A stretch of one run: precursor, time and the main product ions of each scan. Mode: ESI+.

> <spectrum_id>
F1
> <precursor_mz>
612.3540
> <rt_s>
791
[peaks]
(79.0543;7)
(109.0704;9)
(181.1109;11)
(194.1045;8)
(227.1060;44)
(227.1177;26)
(241.1224;8)
(267.1755;7)
(279.1926;7)
(279.2144;7)
(281.1896;33)
(297.1823;100)
(297.1987;39)
(337.1802;9)
(341.1812;12)
(353.2137;8)
(389.2261;8)
(445.8138;9)
(473.3744;8)
(558.4862;8)
(567.5319;11)
(576.8972;20)
$$$$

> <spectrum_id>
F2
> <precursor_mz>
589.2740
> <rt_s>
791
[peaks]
(57.0382;20)
(77.0390;20)
(198.1026;21)
(212.1171;26)
(273.1147;20)
(291.1836;20)
(295.1682;19)
(303.2356;20)
(312.2984;19)
(315.1871;44)
(319.1559;35)
(319.1682;100)
(319.1787;47)
(335.1552;18)
(362.9681;25)
(368.3008;19)
(416.1863;20)
(441.2944;19)
(539.4677;23)
(548.4022;26)
(552.3698;23)
(571.3223;25)
$$$$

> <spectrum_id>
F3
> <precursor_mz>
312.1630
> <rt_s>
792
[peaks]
(115.0622;38)
(150.1377;100)
(156.0889;40)
(169.1032;51)
(171.1213;43)
(175.0390;50)
(175.0765;66)
(183.0806;51)
(197.1000;39)
(199.0783;43)
(211.1036;46)
(223.1540;46)
(228.0816;54)
(228.1011;52)
(238.1144;48)
(244.1307;48)
(254.0983;39)
(255.1026;48)
(265.1527;71)
(279.1577;58)
(294.1860;83)
(296.2016;69)
$$$$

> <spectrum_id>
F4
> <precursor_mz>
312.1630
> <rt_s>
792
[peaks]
(98.9836;55)
(157.0630;57)
(171.0798;100)
(181.1085;35)
(184.0908;31)
(189.0913;43)
(197.1291;29)
(198.1003;81)
(207.1178;37)
(210.0889;33)
(211.1091;35)
(225.0934;51)
(227.1131;37)
(252.1403;35)
(255.1965;51)
(265.1478;30)
(266.1547;30)
(266.1683;44)
(280.1729;50)
(294.1888;31)
(295.1884;74)
(296.2037;41)
$$$$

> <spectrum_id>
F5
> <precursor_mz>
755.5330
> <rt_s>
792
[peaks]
(81.0342;11)
(115.0720;7)
(175.1478;8)
(176.1373;10)
(218.0294;9)
(243.1570;15)
(269.1490;12)
(313.2680;7)
(320.2281;8)
(359.0833;11)
(405.1898;7)
(465.3389;8)
(484.3672;9)
(499.4772;7)
(583.4385;9)
(627.3950;7)
(631.4063;9)
(718.5245;14)
(726.4515;30)
(730.4666;7)
(753.2481;14)
(755.5219;100)
$$$$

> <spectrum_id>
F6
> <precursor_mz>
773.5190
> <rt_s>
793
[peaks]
(117.0899;3)
(157.1242;3)
(201.0195;6)
(219.1744;3)
(243.1860;6)
(275.2074;4)
(339.2156;3)
(348.1754;3)
(480.2806;3)
(487.3690;5)
(556.3422;3)
(600.8881;3)
(614.8135;4)
(647.4622;5)
(672.4359;5)
(692.6299;4)
(720.6440;3)
(729.1752;7)
(739.4902;4)
(746.8157;6)
(749.4115;4)
(773.5168;100)
$$$$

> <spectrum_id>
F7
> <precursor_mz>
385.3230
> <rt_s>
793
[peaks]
(81.0693;43)
(96.0910;43)
(102.0236;100)
(111.0447;46)
(135.1250;41)
(177.0219;61)
(189.1350;46)
(221.2645;39)
(245.1880;52)
(246.2237;39)
(259.2418;39)
(269.1380;63)
(281.1926;39)
(288.2374;43)
(325.9722;39)
(327.9977;65)
(340.9987;39)
(344.0146;61)
(345.1998;74)
(356.1712;52)
(367.3145;43)
(370.1411;39)
$$$$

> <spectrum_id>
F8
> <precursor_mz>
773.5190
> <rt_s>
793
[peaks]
(175.1336;2)
(193.1300;14)
(225.1245;3)
(233.1722;3)
(244.1675;3)
(282.1319;5)
(295.0965;2)
(301.1379;2)
(312.2304;2)
(383.2518;2)
(504.2731;3)
(520.3226;2)
(523.7260;2)
(574.3426;3)
(627.4515;2)
(633.4413;2)
(646.9993;4)
(691.9737;3)
(719.4988;6)
(733.5800;3)
(739.2330;3)
(773.5245;100)
$$$$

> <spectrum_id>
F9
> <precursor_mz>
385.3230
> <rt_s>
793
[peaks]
(73.0404;60)
(123.1139;71)
(131.0079;39)
(131.0825;34)
(141.0711;40)
(149.0486;100)
(151.0850;53)
(172.0919;44)
(229.2017;34)
(240.1836;32)
(243.2077;42)
(250.1960;34)
(273.1272;35)
(273.2340;56)
(273.2604;32)
(303.1001;31)
(303.2641;31)
(304.1013;48)
(324.9984;53)
(327.9818;32)
(344.0057;32)
(378.0370;32)
$$$$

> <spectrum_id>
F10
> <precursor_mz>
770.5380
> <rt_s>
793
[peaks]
(82.0336;32)
(99.0863;72)
(165.1091;61)
(172.1116;36)
(175.1329;41)
(177.1158;32)
(179.1146;31)
(194.1373;42)
(206.1431;42)
(230.1453;32)
(264.1999;42)
(407.0887;42)
(501.4734;72)
(577.4055;100)
(577.5422;62)
(593.4011;34)
(650.3984;35)
(679.4528;36)
(707.5225;32)
(729.4868;32)
(735.4851;55)
(753.7255;64)
$$$$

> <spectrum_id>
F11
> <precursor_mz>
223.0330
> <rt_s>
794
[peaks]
(78.9498;5)
(92.9649;6)
(97.0696;7)
(118.9996;5)
(139.0685;5)
(140.9613;5)
(151.0655;11)
(154.0519;5)
(162.9706;9)
(179.0845;5)
(181.0975;9)
(183.0620;5)
(189.0285;6)
(190.9563;5)
(191.0008;68)
(192.0016;15)
(193.1107;10)
(207.0338;100)
(208.1252;6)
(209.0138;10)
(209.0619;5)
(209.0936;5)
$$$$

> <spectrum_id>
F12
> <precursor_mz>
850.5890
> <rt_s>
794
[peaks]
(99.0825;19)
(117.0842;19)
(134.0933;20)
(175.1306;36)
(214.1274;21)
(233.1737;19)
(244.1622;19)
(273.1891;19)
(330.2234;22)
(438.2871;17)
(439.4724;19)
(447.2994;20)
(448.3024;18)
(564.3892;36)
(564.8878;100)
(634.3845;23)
(679.1696;26)
(713.4498;19)
(737.4783;30)
(809.5491;24)
(823.5583;19)
(834.0731;29)
$$$$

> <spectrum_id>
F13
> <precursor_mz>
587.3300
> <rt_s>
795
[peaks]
(113.0584;19)
(115.0701;31)
(133.1004;22)
(173.1219;37)
(211.1177;22)
(255.2393;24)
(259.2008;21)
(278.1974;19)
(281.1502;20)
(281.1912;49)
(298.1903;18)
(299.2009;19)
(307.2043;22)
(309.2001;18)
(334.1772;100)
(416.3819;20)
(426.8704;20)
(445.3246;32)
(514.3435;20)
(541.3525;50)
(547.3779;21)
(576.2850;19)
$$$$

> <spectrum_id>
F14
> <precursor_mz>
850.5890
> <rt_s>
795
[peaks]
(117.0991;73)
(166.1041;27)
(175.1336;27)
(195.1305;29)
(251.1860;29)
(267.1760;27)
(281.1890;35)
(298.1297;32)
(360.2456;34)
(367.3451;32)
(387.2297;27)
(426.2993;33)
(426.8949;41)
(621.4450;75)
(679.4598;53)
(690.4447;68)
(702.1542;38)
(708.1828;100)
(790.6647;33)
(795.5552;29)
(812.7116;28)
(850.5974;48)
$$$$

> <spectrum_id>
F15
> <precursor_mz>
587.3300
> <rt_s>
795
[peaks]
(81.0321;21)
(94.0670;17)
(101.0623;17)
(115.0786;31)
(137.1342;17)
(183.1832;31)
(211.1047;20)
(211.1133;18)
(217.1750;17)
(251.1548;18)
(281.1928;42)
(285.1566;22)
(292.2983;18)
(309.1738;26)
(379.2406;19)
(384.2350;21)
(428.2426;22)
(496.3020;22)
(527.4080;28)
(549.3759;100)
(555.9738;24)
(570.3572;19)
$$$$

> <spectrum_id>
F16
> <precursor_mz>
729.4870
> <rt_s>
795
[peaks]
(74.1028;100)
(101.1128;43)
(115.0750;45)
(171.1019;64)
(224.1748;53)
(268.1827;62)
(284.8874;66)
(285.1800;64)
(291.2246;51)
(291.7104;72)
(306.1975;45)
(341.0211;55)
(381.2363;47)
(429.0883;45)
(450.2903;51)
(457.1064;66)
(491.3958;91)
(506.3987;51)
(635.0226;85)
(679.4493;49)
(684.6265;68)
(685.4862;81)
$$$$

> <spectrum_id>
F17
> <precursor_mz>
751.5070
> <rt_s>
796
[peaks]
(137.1015;1)
(149.1289;1)
(192.1023;2)
(244.1588;2)
(247.2483;3)
(298.2027;1)
(374.2290;1)
(405.1742;1)
(484.4609;1)
(509.4744;1)
(581.3375;1)
(581.4238;1)
(590.2281;2)
(590.7394;2)
(601.4154;1)
(646.4583;1)
(705.3878;3)
(712.4764;2)
(716.5927;2)
(733.4274;3)
(741.5237;1)
(751.5155;100)
$$$$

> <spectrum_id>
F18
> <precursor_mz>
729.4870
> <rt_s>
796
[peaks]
(90.9783;73)
(133.0878;35)
(175.1273;34)
(188.1037;84)
(208.1421;31)
(213.1141;48)
(227.1509;50)
(278.1837;32)
(285.2174;47)
(291.1248;60)
(311.1733;40)
(379.2473;100)
(388.2250;58)
(447.8134;32)
(493.4301;39)
(555.6478;32)
(592.3178;31)
(645.3908;48)
(664.9902;35)
(689.4719;53)
(712.4991;32)
(727.1498;32)
$$$$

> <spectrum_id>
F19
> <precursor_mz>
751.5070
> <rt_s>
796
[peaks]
(117.0849;2)
(117.0918;4)
(131.1117;2)
(280.2720;1)
(281.1827;2)
(283.2676;1)
(297.1827;2)
(346.1543;1)
(383.3496;1)
(400.3375;2)
(402.2712;4)
(407.2911;2)
(423.3233;2)
(441.1919;1)
(448.3163;3)
(488.8657;2)
(507.3338;2)
(563.2888;2)
(695.4686;2)
(707.9706;2)
(733.4587;2)
(751.5134;100)
$$$$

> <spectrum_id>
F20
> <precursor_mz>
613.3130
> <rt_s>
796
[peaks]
(89.0581;32)
(133.0854;54)
(175.1003;44)
(177.1131;24)
(214.1268;27)
(281.1811;37)
(282.2118;23)
(285.1867;25)
(317.1977;40)
(318.1772;21)
(335.1617;78)
(363.1899;21)
(371.2440;100)
(379.2489;44)
(395.2669;31)
(415.2457;34)
(415.2590;44)
(447.2983;22)
(466.9947;29)
(513.3353;25)
(572.4016;35)
(572.4312;28)
$$$$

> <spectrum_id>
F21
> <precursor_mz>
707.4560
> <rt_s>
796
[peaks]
(117.0924;18)
(124.0869;12)
(185.1141;9)
(221.1373;8)
(279.1940;9)
(289.1552;11)
(289.3022;8)
(298.1766;8)
(315.1924;9)
(327.1915;8)
(359.2374;12)
(397.2390;14)
(441.3008;10)
(442.3157;29)
(541.3946;14)
(543.3806;8)
(607.3897;16)
(623.2950;12)
(663.4522;9)
(689.6555;21)
(690.3398;9)
(707.4482;100)
$$$$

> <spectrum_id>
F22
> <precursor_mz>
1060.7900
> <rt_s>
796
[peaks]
(133.0961;10)
(227.1961;8)
(227.2085;2)
(228.2177;3)
(271.2204;2)
(327.3293;2)
(351.2065;2)
(415.8072;2)
(426.2953;5)
(469.0095;4)
(491.3463;2)
(643.0407;4)
(735.3660;4)
(800.9500;3)
(845.0543;2)
(868.4587;5)
(876.5721;2)
(1010.1503;2)
(1036.4420;3)
(1043.6486;2)
(1053.1216;3)
(1060.7750;100)
$$$$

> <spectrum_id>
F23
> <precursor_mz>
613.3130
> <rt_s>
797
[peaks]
(157.1192;21)
(185.1326;24)
(213.1199;21)
(282.2759;25)
(283.2136;22)
(302.1313;37)
(357.1662;25)
(364.2702;23)
(365.0972;21)
(371.2309;36)
(385.2063;28)
(414.3575;40)
(415.2591;72)
(441.3091;44)
(448.2476;21)
(462.1289;23)
(476.8040;21)
(477.4384;21)
(534.8514;39)
(545.3331;40)
(572.4095;100)
(596.4957;22)
$$$$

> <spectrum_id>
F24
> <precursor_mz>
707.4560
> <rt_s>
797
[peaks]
(74.0965;5)
(82.0697;7)
(113.0704;9)
(233.1864;7)
(237.1725;5)
(293.1193;7)
(325.0713;5)
(327.1656;20)
(377.2354;7)
(393.1985;7)
(441.3015;8)
(472.1694;5)
(508.3154;5)
(539.4352;12)
(542.3004;5)
(545.9849;6)
(561.4292;5)
(601.3847;12)
(607.3862;5)
(654.4971;6)
(679.7584;6)
(707.4570;100)
$$$$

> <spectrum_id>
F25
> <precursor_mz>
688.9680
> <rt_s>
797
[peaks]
(101.0576;81)
(101.0675;92)
(116.0894;50)
(160.1122;47)
(237.1866;61)
(281.1890;100)
(295.1697;84)
(353.3330;41)
(371.2518;83)
(388.7075;48)
(391.3061;45)
(429.2638;56)
(435.2515;52)
(488.2500;41)
(504.3150;50)
(520.3326;43)
(526.4282;56)
(563.2490;59)
(563.3796;77)
(604.5212;45)
(613.3836;43)
(683.4146;45)
$$$$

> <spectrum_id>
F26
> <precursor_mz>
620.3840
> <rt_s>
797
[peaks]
(94.0761;36)
(105.0742;32)
(159.1143;18)
(187.1426;17)
(205.1345;15)
(211.1192;17)
(214.1399;18)
(263.1525;15)
(267.1577;19)
(279.1435;17)
(279.1667;18)
(279.1764;48)
(329.1729;17)
(437.2916;32)
(505.2768;17)
(575.3428;25)
(579.3553;16)
(598.3990;59)
(602.4789;23)
(603.2213;16)
(609.9022;18)
(620.3881;100)
$$$$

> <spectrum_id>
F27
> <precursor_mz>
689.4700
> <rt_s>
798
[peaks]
(100.1156;30)
(101.0550;73)
(197.0636;43)
(236.1458;36)
(236.1618;43)
(240.2052;43)
(254.1422;30)
(283.2744;48)
(311.3002;57)
(313.1822;34)
(379.2768;36)
(409.2264;31)
(442.3117;33)
(442.8745;35)
(522.3452;33)
(559.4948;33)
(584.3348;48)
(604.3990;35)
(627.3567;32)
(648.4141;33)
(665.1194;48)
(689.4793;100)
$$$$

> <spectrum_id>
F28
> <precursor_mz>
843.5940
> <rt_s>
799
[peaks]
(117.0881;62)
(118.0973;38)
(161.0266;81)
(183.2139;100)
(185.1565;34)
(215.1496;32)
(244.1679;72)
(294.2228;41)
(302.2080;91)
(410.8788;41)
(425.3346;46)
(426.3259;39)
(526.3937;41)
(533.3913;31)
(549.1575;35)
(566.7573;55)
(582.3635;66)
(640.3499;37)
(685.6997;37)
(804.5541;42)
(835.1033;37)
(843.6005;43)
$$$$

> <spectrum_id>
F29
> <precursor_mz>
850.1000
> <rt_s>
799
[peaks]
(117.0900;65)
(173.1148;45)
(173.1267;33)
(174.1214;33)
(175.1398;70)
(179.1031;43)
(186.1238;31)
(186.1419;96)
(194.1141;33)
(214.1304;76)
(222.1352;29)
(243.1615;30)
(272.1806;39)
(301.1984;33)
(310.1968;48)
(445.2730;43)
(505.3411;59)
(563.3896;51)
(621.4288;31)
(737.5145;100)
(795.5400;70)
(850.0991;32)
$$$$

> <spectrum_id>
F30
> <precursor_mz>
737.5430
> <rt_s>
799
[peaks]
(115.0724;26)
(115.0811;16)
(117.0846;17)
(117.0923;87)
(117.1006;32)
(118.0953;28)
(156.0913;20)
(157.1286;30)
(176.1395;20)
(193.1099;24)
(217.1911;17)
(233.1722;100)
(251.1954;16)
(262.1949;26)
(349.2695;23)
(451.3613;16)
(456.2297;49)
(526.3854;50)
(674.5027;31)
(697.3138;19)
(714.3342;17)
(737.5519;31)
$$$$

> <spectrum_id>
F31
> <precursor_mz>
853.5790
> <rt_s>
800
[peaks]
(59.0564;2)
(205.1516;1)
(211.1139;1)
(221.1427;1)
(237.1711;2)
(282.1932;3)
(297.0966;3)
(355.0757;2)
(371.1014;2)
(380.3281;2)
(404.3799;4)
(407.2981;2)
(415.2610;2)
(429.0852;2)
(430.0855;2)
(445.3308;1)
(447.1350;1)
(487.5085;1)
(555.4296;2)
(572.1982;3)
(796.1871;2)
(853.5848;100)
$$$$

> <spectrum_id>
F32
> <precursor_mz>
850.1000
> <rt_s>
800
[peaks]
(115.0745;76)
(115.9951;42)
(173.1172;38)
(175.1415;48)
(185.1202;87)
(213.9589;38)
(214.1358;83)
(223.1535;75)
(243.1576;100)
(244.1653;51)
(251.1553;40)
(272.1724;43)
(339.2245;49)
(367.2358;40)
(397.2640;59)
(513.3564;47)
(564.3937;46)
(617.4233;61)
(623.7399;41)
(680.4697;58)
(698.1846;68)
(737.5134;70)
$$$$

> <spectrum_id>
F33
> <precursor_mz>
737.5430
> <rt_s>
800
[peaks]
(59.0440;20)
(115.0746;33)
(117.0920;92)
(157.1239;33)
(175.1342;100)
(185.1643;40)
(187.1147;24)
(189.1490;28)
(215.1730;29)
(257.2173;23)
(291.2177;20)
(292.2186;22)
(319.2221;20)
(369.2373;21)
(406.2846;54)
(452.1445;24)
(453.2496;23)
(524.4311;20)
(585.4360;40)
(599.5398;27)
(696.3525;22)
(724.5067;63)
$$$$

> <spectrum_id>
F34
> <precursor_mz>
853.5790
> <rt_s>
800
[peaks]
(99.0877;2)
(223.0771;1)
(279.1887;2)
(281.0462;2)
(281.1952;2)
(282.1937;4)
(297.0778;1)
(297.0991;4)
(371.0979;4)
(372.1022;1)
(373.1038;2)
(431.1031;3)
(445.1101;2)
(550.2986;2)
(560.2552;2)
(570.8739;2)
(573.2910;2)
(573.3185;2)
(823.5514;2)
(823.5836;4)
(824.0603;2)
(853.5770;100)
$$$$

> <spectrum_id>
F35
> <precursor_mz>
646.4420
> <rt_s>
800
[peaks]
(115.0738;40)
(157.1240;39)
(185.1314;35)
(205.0886;67)
(222.1424;46)
(269.2268;37)
(281.1902;51)
(282.1932;34)
(299.2041;41)
(301.1809;100)
(301.1934;42)
(313.1776;59)
(315.1956;48)
(319.1952;51)
(377.1996;40)
(521.2813;78)
(527.3027;48)
(599.4261;48)
(604.3531;52)
(628.5386;55)
(628.5595;64)
(646.4339;66)
$$$$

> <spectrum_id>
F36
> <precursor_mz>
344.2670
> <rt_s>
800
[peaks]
(85.0633;32)
(123.1146;100)
(126.0915;31)
(201.1573;39)
(218.1067;29)
(232.1181;39)
(244.1648;31)
(245.1794;37)
(245.2313;32)
(255.1705;47)
(256.0427;32)
(272.2033;83)
(273.2067;77)
(273.2163;69)
(274.2057;32)
(287.2253;92)
(289.0492;32)
(289.2379;37)
(299.1639;34)
(308.1564;40)
$$$$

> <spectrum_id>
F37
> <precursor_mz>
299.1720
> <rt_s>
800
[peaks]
(134.0718;7)
(145.0999;7)
(159.0840;9)
(164.9911;7)
(183.0805;10)
(193.1078;8)
(207.2021;7)
(210.0975;11)
(210.1090;13)
(211.0723;7)
(211.1114;100)
(211.1539;10)
(212.1082;11)
(212.1153;16)
(225.1420;22)
(226.1370;18)
(239.1321;8)
(240.1232;12)
(255.1760;7)
(281.1858;14)
(281.2021;17)
(283.2758;10)
$$$$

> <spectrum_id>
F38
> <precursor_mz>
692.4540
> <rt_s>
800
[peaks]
(89.0571;56)
(111.0879;40)
(171.1272;42)
(182.0804;32)
(211.1185;40)
(232.1164;37)
(237.1228;35)
(277.1916;33)
(295.1714;37)
(313.1776;37)
(322.6991;33)
(378.1605;33)
(405.4688;37)
(448.7924;46)
(573.2328;44)
(593.6162;84)
(593.6324;47)
(625.5155;35)
(652.3965;61)
(652.4511;100)
(674.4070;35)
(679.2712;44)
$$$$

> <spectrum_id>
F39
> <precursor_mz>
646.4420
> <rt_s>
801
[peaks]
(195.1297;48)
(211.1240;45)
(220.9709;48)
(227.1028;41)
(245.1178;47)
(281.1952;100)
(295.1719;48)
(309.7144;60)
(319.1876;62)
(319.2052;59)
(333.1894;53)
(363.2216;84)
(439.2592;53)
(439.2822;59)
(575.3790;69)
(583.4233;45)
(584.3879;41)
(585.6744;52)
(589.3554;50)
(605.3620;66)
(611.5125;90)
(646.4489;53)
$$$$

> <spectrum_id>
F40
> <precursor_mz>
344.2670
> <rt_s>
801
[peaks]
(89.0567;21)
(127.0206;19)
(145.0718;35)
(153.0344;24)
(183.0803;27)
(213.1018;19)
(215.0696;48)
(225.0831;24)
(231.1448;22)
(235.1457;22)
(238.1440;20)
(239.0996;19)
(244.1797;19)
(245.1806;23)
(252.2672;43)
(261.1185;28)
(273.2076;100)
(273.2259;72)
(287.1756;28)
(324.0733;21)
(328.2605;44)
(333.0564;21)
$$$$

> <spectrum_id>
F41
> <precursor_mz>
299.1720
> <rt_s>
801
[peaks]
(72.0463;4)
(83.0907;11)
(85.0642;3)
(148.0914;7)
(178.9662;4)
(197.0894;4)
(197.0999;3)
(198.1021;5)
(207.1258;3)
(211.1124;100)
(212.1123;12)
(212.1216;4)
(214.1628;3)
(222.1399;3)
(223.1182;3)
(225.1295;12)
(229.1120;4)
(253.1924;3)
(259.1556;8)
(281.0611;4)
(281.1935;10)
(285.1571;3)
$$$$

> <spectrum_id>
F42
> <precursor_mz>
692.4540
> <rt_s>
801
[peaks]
(100.1116;91)
(157.1261;60)
(191.1286;45)
(204.1539;57)
(256.1867;79)
(269.2217;51)
(279.1862;81)
(280.2624;49)
(295.1696;53)
(317.2533;40)
(327.3398;47)
(370.2921;49)
(379.2266;43)
(448.2745;51)
(454.3589;45)
(530.4560;49)
(535.4549;45)
(535.8209;55)
(593.6014;100)
(652.2562;45)
(652.3740;55)
(680.4399;57)
$$$$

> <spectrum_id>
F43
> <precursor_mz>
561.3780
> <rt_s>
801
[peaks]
(81.0713;7)
(109.1042;5)
(111.1161;8)
(174.0937;6)
(211.1096;25)
(211.1259;6)
(221.1023;6)
(233.1808;12)
(240.1595;5)
(256.2603;5)
(264.2704;7)
(281.1928;10)
(285.2326;12)
(297.2860;11)
(310.1875;5)
(322.1473;5)
(408.1303;5)
(436.2286;7)
(494.3577;6)
(521.3951;5)
(548.2918;6)
(561.3834;100)
$$$$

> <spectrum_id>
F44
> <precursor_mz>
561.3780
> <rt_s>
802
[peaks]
(64.9821;20)
(100.1068;22)
(117.0928;22)
(123.1179;22)
(131.0896;37)
(135.1224;77)
(137.1337;24)
(143.0666;35)
(196.0973;20)
(211.1137;100)
(212.1180;28)
(226.1901;26)
(227.1105;30)
(227.1984;23)
(241.1591;31)
(279.1816;35)
(282.1964;21)
(345.1623;22)
(438.9187;23)
(476.4291;30)
(479.8152;29)
(543.4720;21)
$$$$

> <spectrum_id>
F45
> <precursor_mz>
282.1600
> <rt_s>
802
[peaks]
(57.0674;8)
(83.0898;18)
(89.0529;10)
(106.0790;9)
(112.9966;9)
(115.0535;10)
(134.0939;12)
(157.1048;15)
(175.0864;14)
(185.1302;13)
(187.0644;9)
(187.0728;16)
(197.1070;8)
(209.1322;8)
(210.1152;9)
(211.1108;47)
(212.1147;100)
(222.1460;10)
(236.1387;13)
(240.1190;9)
(252.1554;8)
(267.0968;9)
$$$$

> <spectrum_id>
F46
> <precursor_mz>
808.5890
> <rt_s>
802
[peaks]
(99.1206;4)
(117.9671;4)
(171.1465;5)
(177.1466;8)
(210.1930;5)
(229.2154;5)
(281.1835;24)
(281.1956;51)
(282.1979;9)
(283.2161;6)
(296.1823;7)
(346.2355;4)
(371.2233;7)
(423.2873;9)
(511.4032;12)
(512.3839;6)
(512.4027;4)
(552.2377;6)
(557.3373;4)
(558.4309;5)
(620.4089;4)
(808.5945;100)
$$$$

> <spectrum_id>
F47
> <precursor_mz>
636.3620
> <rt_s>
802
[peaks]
(172.1338;39)
(213.1669;33)
(217.1242;38)
(220.0016;82)
(256.2276;32)
(279.1879;32)
(281.1983;61)
(293.2077;64)
(314.1814;39)
(335.1678;58)
(359.2439;73)
(402.2740;35)
(409.3380;35)
(479.3072;38)
(481.4358;33)
(494.3722;42)
(496.3307;36)
(519.4225;36)
(565.1652;100)
(594.4006;50)
(596.4166;32)
(626.5274;32)
$$$$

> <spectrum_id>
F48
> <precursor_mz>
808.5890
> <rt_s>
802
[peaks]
(191.1776;4)
(211.1107;13)
(211.1241;6)
(226.1680;7)
(250.1742;4)
(281.1884;52)
(321.2074;4)
(371.2207;15)
(391.1997;4)
(407.3083;4)
(511.3765;11)
(520.3457;6)
(525.3417;8)
(567.4379;6)
(571.2866;5)
(574.3757;5)
(626.8468;4)
(722.4296;5)
(769.4724;4)
(774.0746;4)
(792.5263;6)
(808.5864;100)
$$$$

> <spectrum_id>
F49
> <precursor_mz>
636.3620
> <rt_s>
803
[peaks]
(73.0633;37)
(95.0861;33)
(97.0618;37)
(157.1044;40)
(180.1091;58)
(225.1319;47)
(253.0891;48)
(276.2320;35)
(303.2335;48)
(308.2273;35)
(308.2800;35)
(323.1502;38)
(323.1724;100)
(335.1595;72)
(336.2135;35)
(404.2668;65)
(455.3643;43)
(473.3496;60)
(485.4182;58)
(595.3335;92)
(602.6110;47)
(608.3929;47)
$$$$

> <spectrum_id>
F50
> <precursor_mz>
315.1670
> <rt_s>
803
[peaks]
(83.0847;7)
(173.1005;6)
(183.1193;11)
(184.0923;6)
(203.0941;5)
(209.1350;5)
(211.1099;19)
(213.1264;6)
(226.1341;5)
(227.1070;94)
(228.1029;9)
(228.1129;23)
(241.1188;14)
(255.1385;7)
(264.1570;15)
(268.1747;7)
(269.1793;17)
(269.1912;100)
(270.1881;10)
(270.1965;28)
(297.1811;9)
(297.1933;9)
$$$$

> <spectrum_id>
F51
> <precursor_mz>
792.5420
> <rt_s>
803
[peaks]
(149.0207;11)
(198.1251;26)
(227.2006;15)
(233.1809;20)
(260.7324;13)
(276.1945;12)
(281.1904;16)
(294.2320;15)
(310.2193;14)
(383.1394;13)
(424.3376;18)
(434.2461;20)
(447.3060;12)
(564.4885;21)
(579.5524;16)
(593.4091;44)
(695.1935;12)
(749.5627;12)
(766.4638;12)
(773.0089;15)
(774.6183;15)
(792.5459;100)
$$$$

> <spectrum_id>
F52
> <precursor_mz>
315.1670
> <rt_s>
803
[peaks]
(118.0744;5)
(144.0948;4)
(151.1183;4)
(175.1153;5)
(185.0986;4)
(207.1262;4)
(212.1280;4)
(215.1148;4)
(219.1202;5)
(224.1199;5)
(227.1059;80)
(227.1237;19)
(228.1167;9)
(241.1355;3)
(242.1311;4)
(242.2026;4)
(269.1906;100)
(270.1963;11)
(273.1609;5)
(280.1919;3)
(297.1815;8)
(298.1859;11)
$$$$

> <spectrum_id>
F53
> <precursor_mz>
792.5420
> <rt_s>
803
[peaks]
(115.1229;35)
(198.1286;25)
(233.1820;88)
(244.1648;51)
(262.1882;25)
(301.1697;48)
(310.1895;41)
(521.2151;26)
(524.4308;28)
(532.2778;68)
(542.3835;100)
(557.0003;27)
(600.3537;27)
(620.3972;59)
(707.4973;28)
(729.0371;27)
(747.5691;53)
(755.4894;46)
(757.1632;27)
(771.5078;31)
(774.5385;31)
(776.5692;31)
$$$$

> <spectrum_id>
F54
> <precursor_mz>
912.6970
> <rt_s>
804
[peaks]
(101.0973;3)
(227.2004;17)
(227.2154;6)
(228.2051;4)
(228.2173;4)
(231.1599;3)
(285.2113;3)
(309.2201;3)
(468.3584;3)
(473.3106;4)
(490.0551;3)
(490.0694;3)
(495.3242;2)
(562.5733;3)
(564.0888;3)
(603.4655;3)
(626.9584;5)
(664.4920;3)
(849.9156;3)
(856.5135;2)
(896.3493;3)
(912.6996;100)
$$$$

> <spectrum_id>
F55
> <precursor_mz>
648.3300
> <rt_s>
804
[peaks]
(135.1314;56)
(175.1573;44)
(195.1174;34)
(211.1184;100)
(229.1098;46)
(255.1474;58)
(269.1891;34)
(281.1882;68)
(285.2154;59)
(293.1600;37)
(303.2481;34)
(337.1378;34)
(382.2256;34)
(408.3362;95)
(421.3816;36)
(458.2909;39)
(481.2548;34)
(498.7935;37)
(509.5027;63)
(604.4323;41)
(631.3597;37)
(641.8938;37)
$$$$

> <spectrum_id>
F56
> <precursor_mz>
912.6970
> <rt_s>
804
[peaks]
(116.1148;8)
(175.1433;3)
(176.1359;3)
(207.1317;4)
(227.0996;6)
(227.2052;19)
(250.1128;4)
(272.2006;3)
(356.7584;3)
(360.2895;3)
(372.7603;3)
(442.2899;3)
(483.3182;3)
(531.8870;3)
(565.4663;3)
(635.3627;3)
(669.4693;4)
(852.7789;3)
(860.6087;3)
(872.8859;4)
(896.1190;3)
(912.7033;100)
$$$$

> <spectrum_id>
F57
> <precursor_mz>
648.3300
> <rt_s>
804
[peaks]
(71.0888;29)
(133.0882;39)
(144.0681;32)
(153.0534;33)
(191.1040;31)
(205.1062;31)
(211.1064;32)
(241.1883;69)
(243.1882;29)
(279.1870;36)
(280.1934;42)
(281.1943;51)
(287.2030;45)
(294.2134;39)
(303.2159;29)
(310.2491;36)
(321.1962;31)
(327.2583;32)
(409.2719;32)
(448.3092;29)
(488.3196;100)
(528.4027;87)
$$$$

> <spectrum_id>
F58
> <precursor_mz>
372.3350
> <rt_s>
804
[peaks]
(73.0525;31)
(119.0904;29)
(125.1302;18)
(147.1198;16)
(148.1124;18)
(163.0300;22)
(175.1337;14)
(175.1427;13)
(191.1880;13)
(193.0806;13)
(217.1890;41)
(232.1117;28)
(264.1647;13)
(266.9983;100)
(290.8347;14)
(300.2141;46)
$$$$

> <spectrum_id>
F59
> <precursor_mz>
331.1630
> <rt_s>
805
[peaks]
(105.0764;20)
(145.1023;46)
(159.1193;20)
(169.1112;23)
(170.1136;26)
(171.0792;43)
(171.0883;65)
(182.0898;29)
(184.1265;55)
(185.1046;21)
(189.0898;45)
(189.0984;64)
(195.1145;100)
(195.1252;22)
(197.0984;25)
(211.1213;21)
(215.1118;20)
(225.1713;23)
(227.1098;81)
(231.0768;31)
(239.1109;22)
(251.1814;27)
$$$$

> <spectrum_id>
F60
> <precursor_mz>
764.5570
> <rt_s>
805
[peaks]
(83.0864;4)
(86.1096;5)
(100.1155;9)
(109.0721;4)
(117.0895;6)
(211.1117;5)
(212.1139;4)
(223.0465;5)
(253.2921;7)
(281.1911;85)
(282.2046;13)
(300.2706;8)
(327.2000;7)
(327.2107;6)
(376.2421;13)
(467.3424;6)
(467.3608;13)
(491.4847;4)
(495.3466;6)
(597.2927;4)
(681.4326;5)
(764.5647;100)
$$$$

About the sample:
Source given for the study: cover crops
Preparation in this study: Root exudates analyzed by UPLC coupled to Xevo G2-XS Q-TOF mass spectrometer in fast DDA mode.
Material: root exudate
Project: CoverCrop RootExudates LCMS/MS DDA
Tags: cover crops
